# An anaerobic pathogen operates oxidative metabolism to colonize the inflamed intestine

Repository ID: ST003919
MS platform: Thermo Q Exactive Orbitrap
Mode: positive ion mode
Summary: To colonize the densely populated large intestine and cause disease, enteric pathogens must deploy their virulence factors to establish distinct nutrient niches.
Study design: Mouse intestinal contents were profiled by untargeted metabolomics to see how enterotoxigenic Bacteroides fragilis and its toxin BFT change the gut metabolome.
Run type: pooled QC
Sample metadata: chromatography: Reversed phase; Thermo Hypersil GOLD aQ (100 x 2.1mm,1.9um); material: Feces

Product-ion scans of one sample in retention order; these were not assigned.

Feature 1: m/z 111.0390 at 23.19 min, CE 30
69.9939;1 78.9993;18 87.0045;1 88.0047;100 93.0023;1 97.0098;15
98.9617;2

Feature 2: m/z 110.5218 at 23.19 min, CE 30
72.9373;2 77.9991;27 78.9992;27 87.0044;28 88.0046;100 97.0097;15
105.0035;2

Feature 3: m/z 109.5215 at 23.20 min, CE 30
59.9898;2 67.0544;5 67.9348;5 68.9823;3 72.9372;4 74.0637;2
77.0014;6 77.9991;100 82.0145;4 86.0067;7 87.0044;91 100.0248;3
105.0033;6

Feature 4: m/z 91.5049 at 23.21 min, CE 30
50.0306;3 52.0185;43 59.9306;9 65.0262;5 79.9967;19 88.0047;4
89.0023;100 89.9308;3

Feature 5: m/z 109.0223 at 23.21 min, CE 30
67.0544;71 67.9347;35 77.0011;100 82.0065;29 86.0066;60 87.0044;59

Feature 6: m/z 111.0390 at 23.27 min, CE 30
77.9990;1 78.9993;23 88.0047;100 97.0097;14

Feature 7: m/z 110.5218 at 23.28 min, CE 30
68.9823;2 77.9991;26 78.9993;22 82.0143;1 87.0045;29 88.0047;100
93.0021;2 96.0099;1 97.0097;15 100.0247;2 105.0033;2

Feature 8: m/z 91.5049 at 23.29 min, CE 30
51.9608;4 52.0185;47 59.9305;10 65.0264;4 68.9235;5 79.9970;24
89.0024;100

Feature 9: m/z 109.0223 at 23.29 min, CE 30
67.0544;43 67.9350;47 77.0014;100 77.9992;75 86.0070;80 87.0047;61

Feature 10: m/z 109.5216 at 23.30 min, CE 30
67.0543;2 67.9350;3 68.9824;4 68.9937;3 77.0011;6 77.9991;83
82.0144;2 83.0194;3 86.0066;4 87.0044;100 90.9481;3 100.0243;5
105.0032;6

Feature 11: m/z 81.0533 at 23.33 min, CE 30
53.0388;1 54.0342;13 56.9651;86 70.0127;1 73.9764;1 79.0181;2
79.0546;1 81.0533;100

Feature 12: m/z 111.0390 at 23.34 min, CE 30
57.9352;1 69.9939;1 78.9993;21 88.0046;100 93.0025;1 97.0098;14
98.9615;1

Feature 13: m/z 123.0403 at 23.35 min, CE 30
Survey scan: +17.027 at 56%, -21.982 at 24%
72.9374;55 81.0704;55 88.1118;46 95.0496;68 99.9477;44 100.0249;87
113.9638;100

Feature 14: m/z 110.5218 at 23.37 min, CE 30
68.9824;2 69.9939;1 77.9991;27 78.9993;23 82.0146;1 85.0071;1
87.0045;23 88.0046;100 90.9482;1 97.0097;13 105.0030;1

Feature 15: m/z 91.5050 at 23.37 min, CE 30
52.0185;53 59.9306;14 79.9968;26 88.0047;5 89.0023;100

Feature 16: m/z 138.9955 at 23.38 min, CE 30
66.0981;60 113.9633;100 116.9723;94

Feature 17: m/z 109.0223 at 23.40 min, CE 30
67.0543;81 67.9350;72 73.9434;30 77.0011;73 77.9989;50 86.0069;100

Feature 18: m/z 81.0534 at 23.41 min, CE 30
53.0388;1 54.0342;17 56.9651;89 61.0074;1 70.0125;3 79.0181;4
79.0546;1 81.0533;100

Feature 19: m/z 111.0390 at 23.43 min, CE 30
78.9993;19 88.0046;100 93.0023;1 97.0098;14 98.9617;1

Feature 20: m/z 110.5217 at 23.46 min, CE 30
57.9348;1 68.9821;2 69.9936;2 72.9372;1 77.9991;30 78.9992;25
87.0044;28 88.0046;100 90.0767;1 93.0017;2 96.0094;1 97.0098;11
100.0246;2 105.0528;1

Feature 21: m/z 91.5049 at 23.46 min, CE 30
52.0185;51 56.9650;4 59.9305;11 65.0263;4 79.9969;24 88.0048;6
89.0023;100

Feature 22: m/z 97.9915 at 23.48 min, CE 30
56.9425;58 56.9651;77 72.9368;23 77.9989;30 81.0704;100 83.0883;10
87.0045;53 90.9474;13

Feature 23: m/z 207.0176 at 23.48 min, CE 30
112.8485;15 115.9641;100 165.9907;15 184.0012;16

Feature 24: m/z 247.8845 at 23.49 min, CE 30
67.6228;5 71.2603;6 96.6727;5 107.9668;100 118.1132;6 162.9070;16

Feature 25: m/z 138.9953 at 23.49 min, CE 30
59.1284;42 59.8441;45 60.6078;35 71.6192;40 80.3216;45 116.9722;100

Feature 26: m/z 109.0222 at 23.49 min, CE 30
67.0541;52 67.9348;56 77.0010;63 77.9988;78 86.0066;100 87.0044;90

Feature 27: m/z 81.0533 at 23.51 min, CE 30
54.0342;11 54.0424;2 56.9651;100 70.0126;5 79.0181;3 79.0546;2
81.0533;98

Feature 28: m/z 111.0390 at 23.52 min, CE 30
69.9939;2 78.9992;21 87.0044;2 88.0046;100 93.0027;1 97.0098;12
98.9618;1

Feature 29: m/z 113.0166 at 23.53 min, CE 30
67.0228;11 72.9371;15 80.9962;18 89.0024;18 90.0011;100 90.9476;13
99.0065;25

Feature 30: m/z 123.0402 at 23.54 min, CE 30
72.9373;65 81.0703;67 90.9478;79 95.0494;100 113.9634;69

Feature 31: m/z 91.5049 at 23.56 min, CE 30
52.0185;49 59.9304;13 65.0264;5 79.9968;21 81.8711;4 88.0044;5
89.0024;100

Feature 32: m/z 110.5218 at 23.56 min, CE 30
69.9941;2 77.9991;26 78.9994;20 82.0139;1 87.0045;28 88.0047;100
93.0022;2 96.0100;1 97.0097;13 98.9612;2 100.0241;2

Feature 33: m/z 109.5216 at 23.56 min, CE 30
50.0221;2 67.9349;5 68.9822;5 68.9936;3 77.0011;4 77.9991;85
82.0143;4 86.0067;3 87.0045;100 96.0095;4 100.0246;5 105.0034;6

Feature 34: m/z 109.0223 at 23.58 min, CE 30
67.0546;57 67.9350;74 77.0012;100 77.9991;67 81.0709;37 86.0070;76
87.0042;55

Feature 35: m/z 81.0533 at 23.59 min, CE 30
54.0342;18 56.9651;98 69.0870;1 70.0126;5 79.0181;3 79.0545;2
81.0533;100

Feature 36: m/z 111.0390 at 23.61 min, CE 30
69.9938;2 77.9991;1 78.9993;19 87.0044;1 88.0046;100 97.0097;15
98.9616;1

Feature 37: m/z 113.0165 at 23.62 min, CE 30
71.9296;15 72.9374;27 80.9961;28 89.0027;19 90.0009;100 90.9479;15
99.0063;13

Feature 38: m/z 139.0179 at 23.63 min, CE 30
52.1155;34 80.8237;35 99.7395;35 116.9717;100 125.9708;37

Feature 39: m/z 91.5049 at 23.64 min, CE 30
52.0185;41 56.9651;4 59.9305;9 65.0262;6 70.9915;3 79.9970;12
88.0045;4 89.0023;100

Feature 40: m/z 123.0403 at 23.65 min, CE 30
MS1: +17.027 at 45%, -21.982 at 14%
72.9371;100 81.0702;96 95.0495;63

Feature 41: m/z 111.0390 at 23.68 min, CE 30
57.9349;1 77.9992;2 78.9993;24 88.0046;100 93.0024;2 97.0097;14
98.9613;1

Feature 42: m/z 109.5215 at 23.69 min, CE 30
51.0115;2 67.0542;3 67.9348;6 68.9821;5 71.9744;2 77.0012;3
77.9991;94 82.0143;4 86.0070;4 87.0044;100 90.9483;2 100.0244;4
105.0033;5

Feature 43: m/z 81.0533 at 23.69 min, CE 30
54.0342;11 56.9651;100 70.0126;4 79.0181;4 79.0546;3 81.0533;81

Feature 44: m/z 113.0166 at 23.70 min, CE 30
56.9080;14 72.9369;38 80.9958;20 89.0019;23 90.0009;100 90.9480;24
96.1318;13

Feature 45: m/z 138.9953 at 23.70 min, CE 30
81.9284;43 113.9635;72 116.9722;100

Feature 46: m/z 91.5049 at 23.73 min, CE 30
52.0186;53 56.9649;5 59.9303;11 65.0261;6 79.9968;11 89.0023;100

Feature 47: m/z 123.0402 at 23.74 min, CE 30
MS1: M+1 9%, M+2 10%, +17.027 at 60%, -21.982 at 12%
72.9371;92 90.9478;76 100.0248;59 113.9636;100 123.0441;61

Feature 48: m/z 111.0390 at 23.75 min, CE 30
77.9993;1 78.9993;21 88.0047;100 93.0024;2 97.0097;15

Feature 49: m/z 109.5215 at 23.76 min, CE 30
67.0545;4 67.9349;6 68.9822;3 68.9938;5 72.9371;3 77.0012;5
77.9991;97 81.0705;2 82.0139;3 86.0067;5 87.0044;100 96.0097;5
100.0247;4 105.0035;3

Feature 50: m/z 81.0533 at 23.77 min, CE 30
53.0388;2 53.9176;1 54.0341;12 54.0423;2 56.9651;100 70.0124;6
74.9758;1 79.0181;2 79.0544;2 81.0533;92

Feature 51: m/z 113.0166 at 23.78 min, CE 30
71.9296;15 71.9404;17 72.9372;49 80.9959;23 89.0025;34 90.0010;100
90.9478;22 99.0061;24

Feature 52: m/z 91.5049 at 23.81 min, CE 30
52.0185;51 56.0339;3 56.9650;6 59.9304;13 63.8851;3 65.0261;4
68.0116;4 70.9918;4 79.9969;23 88.0041;4 89.0023;100

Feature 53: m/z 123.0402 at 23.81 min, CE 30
63.9081;34 72.9370;100 90.9481;87 95.0498;59 99.9480;44 100.0246;47
113.9640;95

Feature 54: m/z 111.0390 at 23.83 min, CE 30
69.0697;1 69.9937;2 77.9990;2 78.9992;22 87.0046;2 88.0046;100
93.0026;2 97.0097;15 98.9616;1

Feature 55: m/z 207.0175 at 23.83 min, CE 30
60.8343;16 80.6876;18 115.9642;100

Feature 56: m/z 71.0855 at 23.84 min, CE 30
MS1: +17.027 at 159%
55.0545;100

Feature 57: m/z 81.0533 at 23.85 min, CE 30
54.0342;11 56.9651;100 70.0127;4 79.0182;4 79.0548;2 81.0533;73

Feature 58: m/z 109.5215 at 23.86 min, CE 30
67.0545;3 67.9349;7 68.9821;5 68.9937;3 72.9372;3 77.0012;6
77.9991;94 82.0142;3 86.0067;3 87.0045;100 96.0096;3 100.0245;3

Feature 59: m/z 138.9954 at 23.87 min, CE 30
56.9425;41 113.9636;100 116.9723;67

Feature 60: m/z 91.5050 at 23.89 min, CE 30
52.0185;61 56.9650;11 59.9305;11 79.9969;21 88.0046;7 89.0023;100

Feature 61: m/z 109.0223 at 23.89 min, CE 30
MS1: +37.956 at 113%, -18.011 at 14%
67.0545;25 67.9349;78 77.0014;100 77.9990;58 86.0066;91 87.0045;83

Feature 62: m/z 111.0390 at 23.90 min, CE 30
69.9939;2 77.9991;3 78.9993;18 87.0040;2 88.0046;100 97.0097;13
98.9616;2

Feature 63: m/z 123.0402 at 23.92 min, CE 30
72.9370;100 90.9483;50 95.0497;44 99.9473;29 100.0245;24 113.9638;57

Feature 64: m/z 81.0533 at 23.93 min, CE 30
53.0388;2 54.0341;16 56.9650;100 70.0125;4 79.0182;3 79.0544;2
81.0532;77

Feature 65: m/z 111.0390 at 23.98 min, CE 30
69.9939;2 77.9989;2 78.9992;18 87.0045;2 88.0046;100 93.0025;2
97.0097;12 98.9617;1

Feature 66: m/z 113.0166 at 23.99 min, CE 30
71.9294;27 71.9405;16 72.9368;79 80.9962;20 90.0010;100 90.9479;54

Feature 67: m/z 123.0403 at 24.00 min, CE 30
72.9371;74 82.0145;25 83.9934;24 86.1156;20 90.9481;74 95.0496;49
99.9482;50 113.9639;100

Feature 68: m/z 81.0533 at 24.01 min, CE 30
54.0341;14 56.9651;100 70.0126;4 79.0181;5 79.0545;2 81.0533;73

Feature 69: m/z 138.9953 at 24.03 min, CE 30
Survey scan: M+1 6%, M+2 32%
56.9425;41 113.9637;100 116.9718;55

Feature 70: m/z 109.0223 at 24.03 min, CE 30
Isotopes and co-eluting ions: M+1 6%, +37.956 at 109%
65.9818;19 67.0543;25 67.9350;62 77.0014;100 77.0057;17 77.9990;52
86.0068;74 87.0043;64

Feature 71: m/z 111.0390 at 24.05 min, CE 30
69.9938;2 77.9989;3 78.9993;22 87.0045;2 88.0046;100 93.0022;2
97.0098;16 98.9616;2

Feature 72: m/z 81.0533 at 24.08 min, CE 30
53.0389;2 54.0342;16 56.9651;100 70.0125;2 79.0182;4 79.0547;2
81.0533;69

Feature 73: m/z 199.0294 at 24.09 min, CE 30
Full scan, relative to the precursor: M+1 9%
55.0544;25 69.0699;34 74.0963;100 106.9918;100 111.1161;31 113.9836;40
125.0024;61 129.9796;30 157.9735;33 158.0031;92

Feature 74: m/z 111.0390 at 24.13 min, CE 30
55.0547;1 56.9649;1 69.9936;1 77.9990;4 78.9993;23 87.0042;3
88.0046;100 93.0024;1 97.0098;15 98.9614;2

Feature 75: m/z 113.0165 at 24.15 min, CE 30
71.9293;36 72.9371;100 89.0023;29 90.0012;70 90.9478;40 99.0061;16

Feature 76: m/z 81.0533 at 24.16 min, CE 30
51.0618;1 54.0342;25 56.9651;100 70.0125;5 79.0182;4 79.0543;2
81.0533;73

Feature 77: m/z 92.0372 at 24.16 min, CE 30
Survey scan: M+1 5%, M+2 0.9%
52.0186;100 59.9305;13 65.0263;8 66.0212;8 79.9969;16 89.0023;80
90.0007;10 92.0372;17

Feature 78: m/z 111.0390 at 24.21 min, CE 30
55.0546;1 69.9940;2 77.9990;4 78.9992;23 87.0042;4 88.0046;100
93.0023;2 97.0098;15

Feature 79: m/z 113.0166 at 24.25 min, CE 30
69.0447;12 71.9292;50 72.9372;100 80.9958;17 90.0011;49 90.9480;48

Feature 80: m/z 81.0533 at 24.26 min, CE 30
53.9756;1 54.0342;17 56.9651;100 70.0126;4 74.9752;1 79.0182;3
79.0547;3 81.0533;73

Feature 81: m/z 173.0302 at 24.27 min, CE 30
90.9036;24 108.9135;7 122.0192;31 131.9299;100 132.0034;27 149.9405;87
149.9611;11 150.0142;70

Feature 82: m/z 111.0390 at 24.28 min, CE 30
57.9351;1 59.9181;1 70.9841;1 77.9989;4 78.0360;1 78.9993;22
82.9312;1 87.0045;6 88.0046;100 93.0022;1 97.0098;16 98.9614;2

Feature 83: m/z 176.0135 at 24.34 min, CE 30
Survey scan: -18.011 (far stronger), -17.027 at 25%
106.9918;16 138.0346;13 148.0190;100 166.0296;100 176.0142;28

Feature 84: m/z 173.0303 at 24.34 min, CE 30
90.9036;32 90.9487;11 114.9714;8 122.0196;32 131.9299;100 132.0041;28
149.9403;93 149.9611;14 150.0143;66

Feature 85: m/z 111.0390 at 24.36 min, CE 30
74.9381;2 77.9990;4 78.9993;17 87.0043;4 88.0046;100 89.0022;2
97.0098;14

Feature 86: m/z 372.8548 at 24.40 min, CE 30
55.3543;5 85.3500;6 107.9668;100 118.4871;6 136.6358;7 152.8967;6
159.8312;7

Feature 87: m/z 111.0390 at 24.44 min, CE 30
70.9420;2 77.9990;7 78.9992;23 87.0044;6 88.0047;100 97.0099;14
98.9613;2 103.9872;1

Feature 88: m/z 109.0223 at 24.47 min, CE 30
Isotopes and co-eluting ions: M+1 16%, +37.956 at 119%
67.0544;16 67.9349;39 77.0011;64 77.9990;72 86.0070;100 87.0046;81

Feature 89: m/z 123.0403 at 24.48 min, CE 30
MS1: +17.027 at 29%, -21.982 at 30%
72.9372;97 90.9480;77 95.0496;40 99.9480;44 100.0249;30 105.9417;20
113.9635;100

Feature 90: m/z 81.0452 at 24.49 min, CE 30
54.0342;30 56.9651;100 70.0126;3 79.0182;4 81.0453;15

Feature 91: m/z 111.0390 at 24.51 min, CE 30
55.0546;3 77.9993;6 78.9991;19 87.0047;6 88.0046;100 89.0018;2
97.0097;14
